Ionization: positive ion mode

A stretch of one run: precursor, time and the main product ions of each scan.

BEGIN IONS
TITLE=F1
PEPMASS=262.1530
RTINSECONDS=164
246.1195 100
247.1250 33
262.1503 24
203.1376 14
186.0967 13
187.1040 13
232.1028 13
206.0872 4
188.1114 4
146.1014 4
146.0666 3
145.0699 3
202.1292 3
248.1280 3
173.0891 3
172.0831 3
233.1077 3
204.1403 2
END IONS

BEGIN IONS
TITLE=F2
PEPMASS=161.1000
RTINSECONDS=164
131.0532 100
105.0740 65
145.0699 65
103.0582 54
121.0692 54
91.0586 53
146.0774 48
127.0576 39
77.0422 38
128.0657 34
115.0589 33
117.0734 27
116.0637 19
132.0588 16
79.0577 9
129.0717 8
122.0710 6
133.1061 6
END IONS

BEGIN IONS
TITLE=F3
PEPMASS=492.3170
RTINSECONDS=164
492.3169 100
137.0741 45
308.1283 19
350.2400 7
290.1167 7
220.1577 3
282.1737 3
345.0254 3
315.0058 3
266.1161 3
147.0568 2
218.0996 2
145.1032 2
291.1299 1
379.2312 1
309.1266 1
378.2299 1
474.2995 1
END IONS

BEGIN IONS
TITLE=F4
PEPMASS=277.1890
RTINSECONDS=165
235.1757 100
179.1121 97
236.1787 16
133.9164 12
219.1454 10
180.1158 9
132.9092 9
217.1651 8
149.9106 7
123.0497 7
131.0902 6
163.0789 6
129.0738 5
161.1003 5
117.0725 5
167.9230 4
128.0662 4
105.0745 4
END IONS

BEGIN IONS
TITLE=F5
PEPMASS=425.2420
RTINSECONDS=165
425.2417 100
259.1023 41
321.0601 11
260.1092 10
264.9904 10
222.0074 9
382.4042 8
215.0816 8
149.0272 7
275.9969 7
323.0779 7
389.2279 6
167.1214 5
92.0547 5
170.1047 5
407.2229 5
322.0675 4
120.0830 4
END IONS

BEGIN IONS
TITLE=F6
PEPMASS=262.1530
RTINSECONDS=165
246.1198 100
247.1251 34
262.1517 28
187.1052 17
203.1363 15
186.0978 14
232.1037 13
202.1301 5
188.1100 4
146.1012 4
248.1321 4
173.0870 4
145.0686 3
206.0871 3
172.0819 2
146.0688 2
205.0794 2
145.0945 2
END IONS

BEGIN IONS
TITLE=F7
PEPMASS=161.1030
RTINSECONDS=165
131.0539 100
105.0734 43
91.0586 43
145.0703 42
121.0691 39
128.0667 38
115.0585 37
77.0425 33
127.0589 32
146.0767 32
103.0587 30
117.0746 26
116.0614 12
107.0536 7
122.0722 7
132.0580 7
79.0564 7
161.1039 6
END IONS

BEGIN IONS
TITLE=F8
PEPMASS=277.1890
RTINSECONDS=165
179.1133 100
235.1761 95
219.1439 13
236.1813 13
133.9156 12
180.1156 9
131.0896 9
217.1663 8
123.0487 8
149.9120 8
132.9087 7
163.0816 6
129.0737 6
150.9194 6
105.0744 5
167.9221 5
107.0524 5
91.0577 4
END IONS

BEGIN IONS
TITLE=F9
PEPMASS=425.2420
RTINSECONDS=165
425.2415 100
259.1054 59
259.0901 19
407.2293 14
215.0742 9
321.0639 7
217.1231 6
208.0253 6
408.2346 6
390.2218 5
173.1299 5
260.1133 5
105.0750 4
331.8287 4
338.2828 4
154.0577 4
272.9179 4
264.9893 4
END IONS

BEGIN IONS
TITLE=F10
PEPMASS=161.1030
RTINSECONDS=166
131.0537 100
145.0701 69
115.0575 57
103.0582 56
91.0584 55
105.0741 53
128.0660 42
127.0582 41
77.0416 41
121.0695 39
117.0744 37
146.0778 35
161.1010 15
132.0600 11
116.0644 11
107.0534 9
79.0591 9
78.0470 7
END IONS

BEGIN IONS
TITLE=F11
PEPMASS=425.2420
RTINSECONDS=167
425.2399 100
259.1027 56
407.2296 39
215.0731 21
105.0747 11
264.9939 10
298.8215 10
303.1141 9
290.9868 8
120.0826 8
367.8277 8
259.1393 8
203.1224 7
129.0800 7
98.0655 7
157.1052 7
235.0534 7
217.1502 6
END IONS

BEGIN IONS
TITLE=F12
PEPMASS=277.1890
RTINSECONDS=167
179.1114 100
235.1765 94
133.9148 65
149.9127 31
132.9086 26
150.9193 18
236.1818 16
151.9281 13
219.1463 13
123.0481 10
167.9206 10
168.0995 10
180.1169 9
91.0589 8
131.0900 7
217.1676 7
159.1206 7
163.0794 6
END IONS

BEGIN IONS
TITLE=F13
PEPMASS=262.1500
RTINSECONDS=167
246.1197 100
247.1265 37
262.1512 28
187.1023 25
232.1029 20
203.1339 19
186.0965 19
188.1085 8
248.1271 8
202.1298 6
146.1022 6
146.0652 5
145.0903 5
91.0588 5
173.0827 4
130.0716 3
206.0895 3
160.1216 3
END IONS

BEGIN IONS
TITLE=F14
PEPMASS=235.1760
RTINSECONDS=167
132.9090 100
179.1104 71
149.9114 64
134.8971 61
132.8932 60
150.9199 56
138.9654 53
167.0847 51
133.9114 49
119.0750 37
200.9126 33
148.0385 31
103.0592 28
206.1274 26
118.0870 25
120.9609 24
181.1113 22
168.0946 22
END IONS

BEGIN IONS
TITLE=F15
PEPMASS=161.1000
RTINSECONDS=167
131.0549 100
145.0704 59
115.0592 53
77.0427 52
121.0686 51
146.0770 46
103.0589 39
91.0574 38
105.0738 34
128.0659 28
127.0581 26
117.0739 22
132.0606 17
79.0587 17
116.0655 14
122.0706 10
161.1028 10
129.0745 9
END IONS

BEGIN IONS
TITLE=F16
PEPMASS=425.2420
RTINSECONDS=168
425.2392 100
259.0995 69
347.8153 21
407.2311 19
254.1806 13
260.1122 12
217.1233 11
158.9584 10
321.0660 10
119.0899 9
241.0849 7
115.0583 7
130.0557 7
215.0678 7
330.8257 7
148.0900 6
290.0177 6
264.7964 6
END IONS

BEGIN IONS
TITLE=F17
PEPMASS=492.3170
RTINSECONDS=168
492.3148 100
137.0731 73
308.1285 16
350.2402 10
378.2361 7
395.2624 6
152.0406 5
282.1760 5
158.1088 4
249.0922 4
309.1339 3
138.0833 3
194.0498 2
456.3062 2
248.1028 2
266.1174 2
114.0908 2
220.0018 2
END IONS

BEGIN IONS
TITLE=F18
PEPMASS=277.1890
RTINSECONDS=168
132.9079 100
133.9149 87
179.1126 66
235.1770 60
149.9116 40
167.9217 29
151.9240 29
150.9186 22
134.9043 12
219.1521 12
236.1807 12
219.1380 12
128.0599 11
163.0785 11
134.9206 11
91.0601 10
117.0743 10
131.0845 10
END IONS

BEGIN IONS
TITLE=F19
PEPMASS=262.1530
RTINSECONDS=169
246.1198 100
232.1030 71
247.1252 56
133.9169 24
203.1388 24
186.0925 20
187.1028 17
188.1016 14
105.0750 12
173.0901 11
216.9467 11
146.0975 10
146.0645 10
130.0664 9
106.9287 9
206.0943 8
132.9100 8
189.1182 7
END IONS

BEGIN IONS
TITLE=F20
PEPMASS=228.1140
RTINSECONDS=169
92.0603 100
91.0584 69
167.0961 11
56.9833 11
168.0523 10
136.1057 9
126.0018 9
184.1171 9
145.1133 8
200.0621 8
100.9323 7
129.0806 7
135.0976 6
141.0134 6
59.9339 6
130.8987 6
77.0444 6
92.9708 6
END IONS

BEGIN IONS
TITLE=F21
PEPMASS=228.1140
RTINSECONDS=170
91.0573 100
135.0923 48
92.0626 46
136.1029 41
94.0710 24
103.0619 23
99.0188 20
94.0433 16
181.1120 15
140.0299 14
140.0147 14
186.0477 14
167.0838 12
74.9557 12
117.0639 11
126.0055 10
127.0156 10
149.0997 8
END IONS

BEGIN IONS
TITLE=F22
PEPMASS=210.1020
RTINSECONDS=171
122.0883 100
121.0800 34
127.0104 31
115.0579 24
140.0159 18
72.0461 17
79.9863 17
152.0607 12
153.0764 10
168.0930 10
100.0287 10
126.0067 10
141.0721 10
112.0256 9
122.9589 8
123.1103 8
183.1561 8
105.0613 7
END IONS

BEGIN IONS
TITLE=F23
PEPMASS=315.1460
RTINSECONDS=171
140.0209 100
210.1009 90
126.0045 43
168.0533 34
154.0381 25
223.1357 24
128.0199 22
127.0132 19
141.0261 12
251.1292 11
83.0883 11
211.1023 8
112.0260 7
98.0100 6
228.1098 5
169.0560 5
209.8823 5
91.0571 4
END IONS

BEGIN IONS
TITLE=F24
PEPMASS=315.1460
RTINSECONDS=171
140.0212 100
210.1010 88
126.0053 41
154.0368 36
168.0525 36
128.0217 26
127.0121 24
223.1317 20
83.0899 15
98.0085 13
228.1136 10
141.0273 7
211.1041 7
152.0282 7
138.0275 7
224.1412 7
209.8803 6
130.0204 6
END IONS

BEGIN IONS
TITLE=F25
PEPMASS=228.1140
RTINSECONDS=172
135.0974 100
136.1030 99
91.0579 52
103.0531 30
135.1057 27
79.0570 23
126.0011 23
107.0579 20
121.0791 17
106.0727 16
137.1089 16
165.0789 16
94.0668 15
95.0778 15
80.0563 14
92.0582 13
117.0648 11
82.0676 11
END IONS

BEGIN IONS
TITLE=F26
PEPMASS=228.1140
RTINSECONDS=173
136.1036 100
135.0945 56
127.0558 30
103.0583 22
121.0786 20
91.0581 19
169.0915 17
106.0607 16
79.0543 15
94.0677 14
97.9716 13
100.9410 12
77.0431 12
168.0890 10
137.1055 10
146.8990 9
91.1042 7
93.0588 7
END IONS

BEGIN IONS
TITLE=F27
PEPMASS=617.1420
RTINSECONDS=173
170.0149 100
392.1382 69
215.0384 37
237.0861 23
259.0834 21
146.0872 20
149.0316 20
527.7381 16
170.1453 14
193.0552 13
485.8994 12
393.1467 12
454.1794 11
341.0771 11
330.0605 10
172.0076 9
91.0424 8
392.1004 8
END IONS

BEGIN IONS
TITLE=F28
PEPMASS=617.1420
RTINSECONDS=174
170.0122 100
215.0303 34
392.1293 22
193.0484 15
149.0259 13
171.0477 11
427.8032 10
251.0567 9
125.0354 9
281.1204 9
392.0801 7
237.0925 7
573.3586 7
375.0982 7
385.1006 7
172.0473 6
529.7327 6
465.2224 6
END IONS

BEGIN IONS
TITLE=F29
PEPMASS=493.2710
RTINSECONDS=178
135.0843 100
107.0539 41
136.0885 13
433.3373 7
137.0274 7
173.1021 7
129.0732 5
147.1195 5
117.0740 5
137.0753 4
91.0585 3
399.7579 3
120.0820 3
109.0755 3
95.0576 3
207.1061 3
108.0555 3
145.1044 3
END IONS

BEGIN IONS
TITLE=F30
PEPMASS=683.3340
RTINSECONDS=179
683.3334 100
200.1201 24
376.0913 18
210.1886 10
621.6785 9
522.6935 8
560.1685 7
135.0888 6
297.2149 6
471.1570 5
559.0701 5
609.2772 5
406.1158 5
299.1887 4
140.1130 4
261.1657 4
650.5270 4
352.9277 4
END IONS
